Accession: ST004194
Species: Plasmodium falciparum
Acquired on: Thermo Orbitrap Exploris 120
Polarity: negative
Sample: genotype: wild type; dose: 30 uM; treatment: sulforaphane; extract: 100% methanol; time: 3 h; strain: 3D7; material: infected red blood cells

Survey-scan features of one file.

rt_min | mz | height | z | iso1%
11.30 | 421.211 | 1.7e6 | - | -
11.30 | 417.163 | 7.7e5 | 1 | 18
11.32 | 385.234 | 3.3e6 | 1 | 20
11.32 | 523.077 | 1.0e6 | 1 | 17
11.33 | 713.474 | 1.5e7 | 1 | 40
11.33 | 293.176 | 3.4e6 | 1 | 19
11.33 | 426.022 | 2.5e6 | 1 | 11
11.33 | 277.184 | 1.7e6 | 1 | 14
11.33 | 291.200 | 1.0e6 | 1 | 18
11.33 | 79.276 | 7.3e5 | - | -
11.35 | 171.006 | 2.0e7 | - | -
11.35 | 96.970 | 1.5e7 | 1 | 1
11.35 | 160.842 | 3.6e6 | - | -
11.35 | 145.062 | 2.2e6 | - | -
11.35 | 318.060 | 2.1e6 | 1 | 9
11.35 | 429.058 | 1.4e6 | 1 | 13
11.35 | 136.892 | 1.2e6 | - | -
11.36 | 164.836 | 1.2e6 | - | -
11.38 | 96.970 | 1.4e7 | 1 | 1
11.38 | 94.981 | 1.6e6 | - | -
11.39 | 171.006 | 2.1e7 | 1 | 3
11.39 | 298.070 | 2.1e7 | 1 | 9
11.39 | 343.020 | 1.7e6 | 1 | 9
11.39 | 322.055 | 1.5e6 | 1 | 8
11.39 | 329.153 | 1.3e6 | 1 | 19
11.41 | 132.030 | 1.1e7 | - | -
11.41 | 112.986 | 1.1e6 | - | -
11.41 | 607.078 | 8.4e5 | 1 | 25
11.42 | 96.970 | 1.5e7 | - | -
11.42 | 145.062 | 3.9e6 | 1 | 5
11.42 | 89.024 | 3.5e6 | - | -
11.42 | 275.054 | 1.2e6 | 1 | 11
11.42 | 167.837 | 7.4e5 | - | -
11.44 | 215.033 | 3.2e7 | 1 | 6
11.44 | 495.042 | 1.2e6 | 1 | 17
11.45 | 606.075 | 4.5e6 | - | -
11.47 | 98.967 | 4.9e6 | - | -
11.47 | 304.044 | 1.3e6 | - | -
11.47 | 237.124 | 9.1e5 | - | -
11.48 | 243.099 | 3.3e6 | 1 | 10
